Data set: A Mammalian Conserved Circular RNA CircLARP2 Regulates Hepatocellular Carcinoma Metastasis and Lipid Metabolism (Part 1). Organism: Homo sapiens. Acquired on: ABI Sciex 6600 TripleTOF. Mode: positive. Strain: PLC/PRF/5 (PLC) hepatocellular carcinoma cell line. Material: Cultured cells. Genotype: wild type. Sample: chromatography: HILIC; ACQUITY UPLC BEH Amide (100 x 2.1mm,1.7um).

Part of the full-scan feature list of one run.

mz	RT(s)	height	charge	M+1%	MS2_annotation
809.6521	655	2.7e7	-	-
688.5263	655	2.3e7	1	50	C38H75NO7P+
1462.0816	655	5.2e7	1	93
1486.0822	655	4.6e7	1	90
680.4787	655	3.5e7	1	40
768.5519	657	5.6e8	1	49
820.6195	657	2.7e8	1	53	C48H86NO7P [M+H]+
627.5333	657	1.6e8	1	47
794.5669	658	8.0e7	1	52	C45H80NO8P [M+H]+
1512.0971	658	5.3e7	1	84
846.6351	658	4.7e7	1	53	C50H88NO7P [M+H]+
744.5518	659	8.0e8	1	47
603.5334	659	3.6e8	1	43	C39H71O4+
1488.0936	659	5.0e7	1	83
718.5723	660	1.7e9	1	45	C40H80NO7P [M+H]+
1436.1422	660	2.7e7	1	88	C80H161N2O14P2+
1462.1602	662	4.0e7	1	117
568.5653	663	5.5e7	1	43	C36H74NO3+
744.5879	665	3.3e9	1	47
1488.1726	665	1.0e8	1	109
822.6346	666	9.6e7	1	57
1518.1838	666	4.2e7	1	89
1514.1881	666	2.9e7	1	96
774.5988	667	8.5e8	1	49
794.6041	667	2.0e8	1	51	C46H84NO7P [M+H]+
770.6039	669	7.1e8	1	49
801.6181	669	1.8e8	1	27
1491.1889	669	4.6e7	-	-
1464.1686	669	3.2e7	1	87	C82H165N2O14P2+
635.5389	669	2.9e7	1	39
720.5884	669	9.3e8	1	45	C40H83NO7P+
776.5569	669	3.4e8	1	48	C45H79NO7P+
1520.2074	669	2.5e7	1	71
800.6147	671	3.7e8	-	-	C45H86NO8P [M+H]+
752.5570	671	3.6e7	1	46
1516.2003	671	2.8e7	1	87
1466.1857	672	3.6e7	1	90
726.5415	673	6.0e7	1	45
1492.2022	675	1.2e8	1	101
746.6037	676	3.8e9	1	47
778.5725	678	7.8e7	1	49	C45H80NO7P [M+H]+
1518.2180	678	5.1e7	1	84
768.5862	678	4.7e7	1	48
772.6195	680	1.0e9	1	49	C44H87NO7P+
796.6198	680	1.8e8	1	52
732.5886	681	9.3e7	-	-	C41H83NO7P+
822.6355	681	8.5e7	1	57	C48H88NO7P [M+H]+
676.5263	683	4.1e7	1	46	C37H74NO7P [M+H]+
733.5920	683	3.9e7	-	-
794.5673	683	2.8e7	1	51
826.6303	684	4.0e7	1	54
770.5673	685	4.8e7	1	54	C43H81NO8P+
838.6301	687	5.1e7	1	52
812.6147	688	2.2e8	1	51	C46H87NO8P+
758.6041	688	1.8e8	1	48	C43H84NO7P [M+H]+
702.5416	689	1.2e9	1	44	C39H76NO7P [M+H]+
732.5521	689	1.3e8	1	42
561.5232	689	1.2e8	1	42
1404.0780	689	6.9e7	1	92	C78H153N2O14P2+
591.5337	689	4.2e7	1	51
758.5675	689	4.1e7	1	46	C42H81NO8P+
364.2603	689	3.9e7	1	21
846.6354	689	3.1e7	1	55	C50H88NO7P [M+H]+
575.4296	689	2.3e7	1	35
339.2888	689	5.5e7	1	22	C21H39O3+
1454.0924	689	3.4e7	1	96
1430.0928	690	2.9e7	1	90
752.5572	691	2.8e8	1	48
734.6040	691	1.6e8	1	45	PC O-33:0, C41H84NO7P [M+H]+
864.6458	691	5.3e7	1	56	C50H90NO8P [M+H]+
728.5572	692	2.7e8	1	47	C41H78NO7P [M+H]+
778.5729	692	9.0e7	1	52
820.6196	692	3.2e7	1	58
587.5388	692	3.0e7	1	38	C39H71O3+
762.5986	695	3.9e8	1	48	C42H84NO8P [M+H]+
785.6518	695	2.3e8	1	52	C45H89N2O6P [M+H]+
759.6363	698	1.5e8	1	35	SM 38:1;O2, C43H87N2O6P [M+H]+
810.5968	698	4.7e7	1	50
788.6142	701	4.4e9	1	51	C44H86NO8P [M+H]+
814.6298	701	1.2e9	1	52	C46H88NO8P [M+H]+
1576.2237	701	1.3e8	1	101
1602.2385	702	6.7e7	1	94
811.6669	705	3.5e8	1	56	C47H92N2O6P+
785.6519	708	1.9e8	1	50	C45H90N2O6P+
770.5680	708	9.8e7	1	48	C43H81NO8P+
629.5488	708	3.2e7	1	39
798.6351	709	4.9e7	1	58	C46H88NO7P [M+H]+
760.6197	710	1.3e8	1	46	C43H87NO7P+
836.6125	713	2.7e7	1	51	C46H88NNaO8P+
548.5392	715	1.1e8	1	42
846.6355	715	6.4e7	1	54	PC O-42:7, C50H88NO7P [M+H]+
566.5497	715	3.1e7	1	39	Cer 36:1;O2, C36H71NO3 [M+H]+
588.5314	715	2.5e7	1	41
778.5729	715	2.3e7	1	48	C45H80NO7P [M+H]+
840.6460	718	1.4e8	1	53
796.6199	718	7.0e7	1	50
776.6149	718	4.7e7	1	43	C43H87NO8P+
824.6504	718	2.4e7	1	47	C48H91NO7P+
768.5500	720	2.5e7	1	52
1492.1297	721	8.5e7	1	93
631.5648	721	3.2e7	1	45	C41H75O4+
754.5730	721	2.5e7	1	47	C43H81NO7P+
746.5678	721	8.6e8	1	47
772.5832	721	8.4e7	1	49	C43H83NO8P+
605.5491	722	3.8e8	1	43
786.6367	722	4.4e7	1	32
787.6674	722	4.3e7	1	45
802.6305	723	1.2e8	1	51	C45H89NO8P+
716.5564	723	4.1e7	1	47	C40H78NO7P [M+H]+
761.6524	725	4.5e7	1	55
848.6509	725	1.4e8	1	56
1468.9229	725	4.1e7	1	85
799.6680	729	4.4e8	1	53	C46H92N2O6P+
746.6042	729	2.2e8	1	46
821.6503	730	3.2e7	1	47	C46H91N2O6P [M+Na]+
798.6354	732	8.4e7	-	-
828.6460	734	6.7e7	1	53	C47H91NO8P+
772.6194	735	8.1e8	1	47	C44H87NO7P+
794.6018	735	6.6e7	1	43
822.6341	735	2.7e7	1	54
1197.7943	737	3.1e7	1	75
804.5881	737	2.4e7	1	50	C47H82NO7P [M+H]+
770.6018	740	3.3e7	1	48
748.6196	740	4.7e8	1	47	C42H86NO7P [M+H]+
630.6171	740	4.9e7	1	45	C42H80NO2+
565.5657	740	3.1e7	1	37
754.5729	740	3.0e7	1	48
1134.7855	741	1.3e8	1	66
1116.7750	741	4.2e7	1	72
1156.7676	742	6.3e7	1	68
596.5965	743	6.4e7	1	46	C38H78NO3+
774.6350	745	7.2e8	1	49	C44H89NO7P+
1108.7701	745	4.9e7	1	62
824.6510	745	4.2e7	-	-	PC O-40:4, C48H90NO7P [M+H]+
772.5830	745	3.4e7	1	47	C43H83NO8P+
806.6042	745	2.9e7	1	52
799.6368	745	2.6e7	-	-
1130.7520	747	2.7e7	1	71
850.6670	749	6.1e7	1	56
796.6174	749	4.6e7	1	48
704.5572	752	3.9e7	1	44	PE O-34:1, C39H78NO7P [M+H]+
800.6505	755	1.6e8	1	46
730.5727	756	3.3e8	1	45	C41H81NO7P+
589.5543	756	3.7e7	1	40
994.7149	756	5.1e7	1	57
758.2202	756	2.3e7	1	77
603.4608	757	2.3e7	1	46
972.7326	758	1.3e8	1	62	C54H101NO13 [M+H]+
630.6170	758	6.9e7	1	46	C42H80NO2+
954.7220	758	6.7e7	1	69
762.6355	758	3.0e7	1	46	C43H89NO7P+
813.6821	761	4.1e9	1	53	C47H93N2O6P [M+H]+
1626.3600	762	8.5e7	1	105
946.7174	763	3.9e7	1	55	C52H99NO13 [M+H]+
1600.3450	765	3.3e7	1	97
787.6668	767	1.4e9	1	51
756.5887	767	3.1e7	1	46
816.6461	768	3.1e8	1	53	PC 38:1, C46H90NO8P [M+H]+
842.6614	768	2.5e8	1	55	C48H92NO8P [M+H]+
809.6490	769	1.1e8	1	53
617.5102	770	5.1e7	1	46
339.2888	770	4.2e7	1	22	C21H39O3+
839.6986	770	2.7e7	1	49
868.6773	771	5.8e7	1	55	C50H95NO8P+
643.5259	771	5.5e7	1	44
603.5335	771	2.9e7	1	49	C39H72O5 [M+H-H2O]+
835.6645	774	1.5e8	1	53	C47H93N2NaO6P+
602.5859	781	7.3e7	1	44	C40H76NO2+
642.5784	781	3.2e7	1	45
832.6617	784	1.7e8	1	56
576.5703	784	6.8e7	1	42
792.6692	785	2.3e8	1	53
810.6799	785	1.5e8	1	55	HexCer 42:2;O2, C48H91NO8 [M+H]+
630.6169	785	1.1e8	1	48	C42H80NO2+
264.2680	785	2.9e7	1	18
815.6978	787	2.2e8	1	54	C47H96N2O6P+
1339.8808	788	3.4e7	1	77
1361.8626	788	2.7e7	1	78
766.6538	789	9.6e7	1	52	C46H89NO8 [M+H-H2O]+
604.6015	789	4.4e7	1	46
628.6014	790	1.5e8	1	46	C42H79NO3 [M+H-H2O]+
806.6462	790	8.9e7	1	52
784.6644	790	6.2e7	1	55	HexCer 40:1;O2, C46H89NO8 [M+H]+
668.5939	790	4.3e7	1	47
646.6119	790	5.0e7	1	49	C42H80NO3+
463.4474	790	2.3e7	1	28
789.6828	791	8.5e7	1	52	C45H93N2O6P [M+H]+
876.6823	791	3.0e7	1	62
602.5859	792	6.3e7	1	47
642.5783	792	2.4e7	1	44
827.6999	795	9.2e7	1	54
826.6673	796	2.7e7	-	-
849.6816	796	2.6e7	1	55
800.6511	798	6.3e7	-	-
801.6835	799	3.6e8	1	51
823.6653	799	8.8e7	1	52
1199.8096	802	5.1e7	1	70
776.6511	805	2.8e7	1	47	C44H90NO7P [M+H]+
1136.8006	808	1.9e8	1	68
1158.7827	808	1.4e8	1	66
